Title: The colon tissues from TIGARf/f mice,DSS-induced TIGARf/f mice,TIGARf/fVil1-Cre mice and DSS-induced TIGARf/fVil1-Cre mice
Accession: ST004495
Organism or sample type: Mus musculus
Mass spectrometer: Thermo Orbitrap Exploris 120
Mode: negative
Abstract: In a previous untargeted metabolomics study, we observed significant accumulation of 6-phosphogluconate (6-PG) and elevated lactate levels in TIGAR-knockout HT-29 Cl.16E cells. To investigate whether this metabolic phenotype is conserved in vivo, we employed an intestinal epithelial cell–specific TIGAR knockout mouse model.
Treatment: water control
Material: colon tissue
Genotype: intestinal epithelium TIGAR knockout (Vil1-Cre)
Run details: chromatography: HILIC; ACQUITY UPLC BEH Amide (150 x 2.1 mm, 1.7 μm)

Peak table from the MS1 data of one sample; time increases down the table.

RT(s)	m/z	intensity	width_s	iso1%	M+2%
82	181.1598	1.8e5	1	-	-
82	765.4698	1.8e5	1	-	-
82	133.0507	1.7e5	1	-	-
82	555.4420	1.6e5	1	-	-
82	873.4894	1.4e5	1	-	-
82	295.1546	1.3e5	2	-	-
83	462.3258	9.0e5	1	-	-
83	333.2072	8.8e5	1	-	-
83	627.4992	7.8e5	1	38	-
83	488.3413	7.4e5	1	-	-
83	213.1496	7.2e5	2	16	-
83	225.1108	6.7e5	1	-	-
83	743.4862	6.3e5	2	44	-
83	249.1495	5.6e5	40	-	-
83	222.0020	5.4e5	1	-	-
83	474.3254	5.1e5	1	-	-
83	253.1081	4.3e5	2	-	-
83	765.5074	4.2e5	4	-	-
83	745.5000	4.1e5	1	-	-
83	381.3369	4.1e5	1	-	-
83	334.2063	3.6e5	1	-	-
83	245.0568	3.1e5	6	-	-
83	361.1991	3.0e5	1	-	-
83	851.5051	2.6e5	2	49	-
83	239.1653	1.9e5	2	-	-
83	315.1966	1.9e5	2	-	-
83	85.5010	1.8e5	1	-	-
83	853.5188	1.8e5	1	-	-
83	741.4704	1.5e5	1	-	-
83	476.3413	1.4e5	1	-	-
83	567.3669	8.1e5	1	28	-
83	460.3098	7.7e5	1	-	-
83	225.0077	6.5e5	2	-	-
83	789.5075	5.9e5	5	67	-
83	518.3226	5.6e5	1	-	-
83	273.1344	5.3e5	1	-	-
83	203.0819	4.8e5	2	-	-
83	351.2151	3.3e5	1	-	-
83	531.3219	3.0e5	1	-	-
83	267.1966	2.3e5	2	-	-
83	257.2124	2.2e5	2	-	-
83	199.1339	2.0e5	2	-	-
83	716.4452	1.9e5	1	-	-
83	355.3213	1.7e5	1	-	-
83	597.3514	4.9e5	1	-	-
83	311.1505	4.5e5	1	-	-
83	406.2629	4.1e5	1	-	-
83	313.1811	3.9e5	1	-	-
83	776.5232	3.4e5	1	-	-
83	311.2229	3.0e5	2	-	-
83	225.1496	2.9e5	3	-	-
83	233.1546	2.8e5	3	-	-
83	255.1966	2.4e5	1	-	-
83	185.1184	2.1e5	1	-	-
83	353.3056	1.8e5	2	-	-
83	391.1733	1.6e5	2	-	-
83	317.2122	1.6e5	3	-	-
83	741.5076	1.5e5	5	60	-
83	335.2228	1.3e5	4	-	-
84	80.9652	1.0e6	2	-	-
84	149.0609	8.0e5	1	-	-
84	319.2279	7.1e5	1	-	-
84	313.2384	7.0e5	2	21	-
84	347.2588	5.3e5	1	-	-
84	321.2435	5.2e5	1	-	-
84	804.3599	4.0e5	1	-	-
84	750.5072	3.9e5	1	-	-
84	327.2905	3.7e5	1	-	-
84	99.0087	3.4e5	2	-	-
84	766.5088	3.2e5	4	-	-
84	792.5207	3.1e5	1	-	-
84	243.1965	2.9e5	1	-	-
84	321.2200	2.8e5	1	-	-
84	263.1652	2.8e5	1	-	-
84	804.5179	2.4e5	1	-	-
84	341.2694	2.0e5	1	-	-
84	332.1738	1.8e5	3	-	-
84	547.3273	1.7e5	1	-	-
84	285.1344	1.6e5	4	-	-
84	327.2542	1.5e5	2	-	-
84	697.3912	1.4e5	1	-	-
84	736.5192	9.1e5	1	40	-
84	277.1444	7.5e5	2	15	-
84	190.0509	5.0e5	5	-	-
84	483.3112	3.4e5	1	-	-
84	883.5347	3.4e5	1	60	-
84	455.3159	1.7e5	1	-	-
84	323.2227	1.6e5	1	-	-
84	762.5362	1.4e5	1	-	-
84	575.1192	1.4e5	1	-	-
84	807.5175	1.1e6	2	48	22
84	609.3408	6.8e5	1	35	-
84	783.5176	6.8e5	1	44	-
84	587.3598	5.2e5	1	43	-
84	257.1394	5.1e5	3	17	-
84	391.1524	4.9e5	1	-	-
84	356.1708	4.4e5	2	-	-
84	71.0139	4.0e5	4	-	-
84	451.1646	4.0e5	1	-	-
84	351.1331	4.0e5	3	-	-
